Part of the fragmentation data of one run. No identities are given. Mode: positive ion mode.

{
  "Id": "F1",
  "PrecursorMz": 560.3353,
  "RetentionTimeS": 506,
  "ions": {"560.3394": 100, "70.0657": 22, "115.0925": 22, "128.0372": 22, "264.8755": 22, "332.1822": 22, "348.0798": 22, "393.1522": 22, "555.6750": 22, "173.1055": 11}
}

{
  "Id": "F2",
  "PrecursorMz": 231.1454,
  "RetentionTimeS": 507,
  "ions": {"70.0658": 100, "214.0022": 56, "196.9666": 29, "60.0471": 22, "84.0821": 22, "68.9037": 15, "112.0910": 15, "116.0762": 15, "129.1034": 15, "141.0034": 15}
}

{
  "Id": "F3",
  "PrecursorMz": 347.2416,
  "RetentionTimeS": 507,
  "ions": {"84.0821": 100, "130.0905": 90, "157.1001": 46, "72.0847": 42, "70.0670": 33, "147.1177": 33, "98.9864": 25, "129.1050": 25, "275.9355": 25, "86.1005": 17}
}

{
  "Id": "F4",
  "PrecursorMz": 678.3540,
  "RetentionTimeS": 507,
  "ions": {"678.3549": 100, "313.1600": 21, "86.1031": 14, "87.0472": 14, "157.1953": 14, "163.9335": 14, "186.8591": 14, "191.2222": 14, "209.9569": 14, "240.8649": 14}
}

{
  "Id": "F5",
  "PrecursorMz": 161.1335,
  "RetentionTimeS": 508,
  "ions": {"84.0821": 100, "72.0823": 46, "98.0977": 8, "67.0533": 4, "70.0658": 4, "56.0505": 3, "42.0353": 2}
}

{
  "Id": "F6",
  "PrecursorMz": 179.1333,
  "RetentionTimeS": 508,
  "ions": {"84.0847": 100, "70.0670": 52, "120.0833": 31, "96.0801": 25, "56.0484": 20, "58.0664": 20, "59.0731": 20, "67.0567": 20, "72.0811": 20, "97.0939": 20}
}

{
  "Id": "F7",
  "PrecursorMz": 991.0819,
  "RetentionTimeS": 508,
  "ions": {"987.4838": 100, "987.6649": 100, "991.0687": 100, "118.0972": 50, "133.0809": 50, "227.9729": 50, "307.7717": 50, "314.3599": 50, "331.1664": 50, "381.4590": 50}
}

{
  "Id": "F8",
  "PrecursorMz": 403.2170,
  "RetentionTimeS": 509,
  "ions": {"258.1915": 100, "403.2142": 52, "332.1388": 38, "187.1108": 19, "359.2167": 11, "72.0823": 8, "288.1440": 7, "156.1521": 6, "349.1794": 6, "357.2377": 4}
}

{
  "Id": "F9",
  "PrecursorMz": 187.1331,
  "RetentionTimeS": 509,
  "ions": {"70.0669": 100, "84.0820": 86, "98.9850": 62, "102.0168": 30, "88.0255": 28, "87.0997": 27, "100.0800": 27, "67.0555": 25, "58.0664": 17, "81.0708": 17}
}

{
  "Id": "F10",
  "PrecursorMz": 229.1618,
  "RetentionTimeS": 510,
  "ions": {"183.1584": 100, "70.0670": 60, "84.0821": 60, "229.1606": 60, "63.8854": 40, "110.0736": 40, "135.0074": 40, "210.8743": 40, "104.0855": 20, "105.9708": 20}
}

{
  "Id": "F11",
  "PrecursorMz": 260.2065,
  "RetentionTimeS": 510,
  "ions": {"100.0786": 100, "84.0834": 100, "98.9780": 72, "144.1043": 65, "171.1512": 11, "72.0465": 8, "114.0681": 5, "136.9330": 5}
}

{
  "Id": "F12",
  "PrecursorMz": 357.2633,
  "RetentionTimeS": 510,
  "ions": {"357.2591": 100, "84.0821": 31, "142.0869": 21, "229.1628": 20, "70.0670": 20, "242.1622": 15, "72.0823": 15, "124.0785": 10, "152.0732": 9, "170.0847": 5}
}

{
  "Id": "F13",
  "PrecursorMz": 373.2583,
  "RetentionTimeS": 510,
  "ions": {"373.2609": 100, "100.0772": 37, "343.2489": 37, "357.2671": 34, "70.0670": 15, "84.0834": 15, "88.0770": 15, "123.0568": 15, "158.0846": 15, "245.1611": 15}
}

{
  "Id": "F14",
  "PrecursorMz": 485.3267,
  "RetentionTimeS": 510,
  "ions": {"485.3310": 100, "97.0330": 24, "122.0735": 24, "84.0860": 16, "311.6746": 16, "339.2457": 16, "346.0013": 16, "379.6552": 16, "476.7498": 16, "149.1138": 8}
}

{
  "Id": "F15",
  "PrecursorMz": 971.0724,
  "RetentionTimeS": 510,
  "ions": {"230.1190": 100, "71.0954": 67, "76.9365": 67, "377.0227": 67, "383.0005": 67, "485.3000": 67, "573.3993": 67, "662.4247": 67, "801.3654": 67, "877.1384": 67}
}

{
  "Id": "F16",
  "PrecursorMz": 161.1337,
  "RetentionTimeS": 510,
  "ions": {"72.0823": 100, "84.0834": 70, "55.0565": 2}
}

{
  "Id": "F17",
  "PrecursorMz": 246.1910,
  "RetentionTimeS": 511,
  "ions": {"100.0786": 100, "117.1050": 75, "58.0653": 27, "84.0834": 13, "246.1920": 13, "60.0819": 8, "118.0896": 5, "82.0685": 3, "169.1019": 3, "128.0723": 3}
}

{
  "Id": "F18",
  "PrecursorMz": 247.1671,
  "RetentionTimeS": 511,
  "ions": {"100.0772": 100, "117.1066": 72, "101.0807": 54, "118.1064": 42, "136.0627": 28, "58.0675": 23, "84.0821": 15, "60.0808": 8, "59.0699": 7, "171.0887": 6}
}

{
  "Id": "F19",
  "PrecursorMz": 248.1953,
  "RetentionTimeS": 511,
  "ions": {"117.1050": 100, "100.0772": 69, "248.1961": 38, "84.0821": 33, "101.0822": 33, "118.1094": 33, "119.1104": 33, "102.0850": 26, "137.0679": 26, "58.0675": 20}
}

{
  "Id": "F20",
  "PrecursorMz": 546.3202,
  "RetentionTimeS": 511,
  "ions": {"546.3232": 100, "56.8954": 6, "87.8779": 6, "206.0593": 6, "274.1479": 6, "296.9634": 6, "418.2265": 6, "432.1387": 6, "453.2888": 6, "482.0084": 6}
}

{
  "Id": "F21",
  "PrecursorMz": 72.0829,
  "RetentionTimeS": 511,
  "ions": {"72.0846": 100, "42.0353": 82, "40.1489": 32, "43.6050": 32, "44.0507": 32, "44.3731": 32, "51.4883": 32, "55.0533": 32, "57.0609": 32, "57.3873": 32}
}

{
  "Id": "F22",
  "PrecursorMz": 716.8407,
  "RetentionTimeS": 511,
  "ions": {"149.0794": 100, "70.0669": 76, "72.0823": 76, "84.0833": 76, "86.0966": 76, "104.0553": 76, "110.0735": 76, "129.1081": 76, "260.1100": 76, "662.4316": 76}
}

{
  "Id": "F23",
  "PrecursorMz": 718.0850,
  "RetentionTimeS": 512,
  "ions": {"129.1049": 100, "260.1145": 100, "84.0485": 60, "86.0953": 60, "104.0611": 60, "65.0476": 40, "101.0736": 40, "102.0565": 40, "103.1227": 40, "110.0706": 40}
}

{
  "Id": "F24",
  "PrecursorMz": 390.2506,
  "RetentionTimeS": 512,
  "ions": {"373.2145": 100, "173.0963": 60, "390.2485": 60, "71.0882": 40, "72.0811": 40, "109.1480": 40, "113.0616": 40, "143.0231": 40, "258.9643": 40, "265.3240": 40}
}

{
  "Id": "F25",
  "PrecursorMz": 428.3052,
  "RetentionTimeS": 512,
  "ions": {"136.0643": 100, "348.0773": 11, "428.3082": 6, "245.0597": 2}
}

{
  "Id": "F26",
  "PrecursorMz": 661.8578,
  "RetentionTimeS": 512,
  "ions": {"70.0658": 100, "72.0846": 27, "86.0966": 27, "84.0808": 20, "102.0608": 20, "136.0741": 20, "47.9998": 13, "56.0516": 13, "104.0553": 13, "129.1001": 13}
}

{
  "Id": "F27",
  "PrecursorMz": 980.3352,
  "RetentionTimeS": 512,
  "ions": {"154.0291": 100, "310.7992": 100, "347.1340": 100, "392.7623": 100, "515.0041": 100, "525.5794": 100, "641.4119": 100, "667.5887": 100, "681.9612": 100, "719.7436": 100}
}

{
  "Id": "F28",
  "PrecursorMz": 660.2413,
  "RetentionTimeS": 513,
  "ions": {"70.0657": 100, "86.0978": 80, "72.0857": 60, "84.0484": 60, "226.2844": 60, "85.0525": 40, "104.0552": 40, "120.0830": 40, "129.1031": 40, "136.0854": 40}
}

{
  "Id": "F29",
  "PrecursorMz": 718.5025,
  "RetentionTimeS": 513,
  "ions": {"70.0657": 100, "72.0833": 100, "82.9812": 100, "102.0550": 100, "104.0523": 100, "129.1047": 100, "373.2113": 100, "563.7104": 100, "569.3636": 100, "630.3400": 100}
}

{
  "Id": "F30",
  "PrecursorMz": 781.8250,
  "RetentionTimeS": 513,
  "ions": {"781.8232": 100, "104.0552": 22, "129.1079": 16, "260.1164": 16, "729.3093": 16, "70.0668": 11, "86.0978": 11, "149.0757": 11, "184.0798": 11, "434.2322": 11}
}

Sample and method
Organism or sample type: Homo sapiens
MS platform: ABI Sciex 6600 TripleTOF
Preparation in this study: Cells extracted with acetonitrile:methanol:water 2:2:1 with labeled internal standards, homogenized, sonicated, dried, reconstituted in 50% acetonitrile; HILIC (BEH Amide) UPLC with TripleTOF 6600 IDA, positive mode.
Strain: MCF-7
Material: breast cancer cells
Genotype: wild type
Sample: chromatography: Reversed phase; ACQUITY UPLC BEH Amide (100 x 2.1mm,1.7um)
Data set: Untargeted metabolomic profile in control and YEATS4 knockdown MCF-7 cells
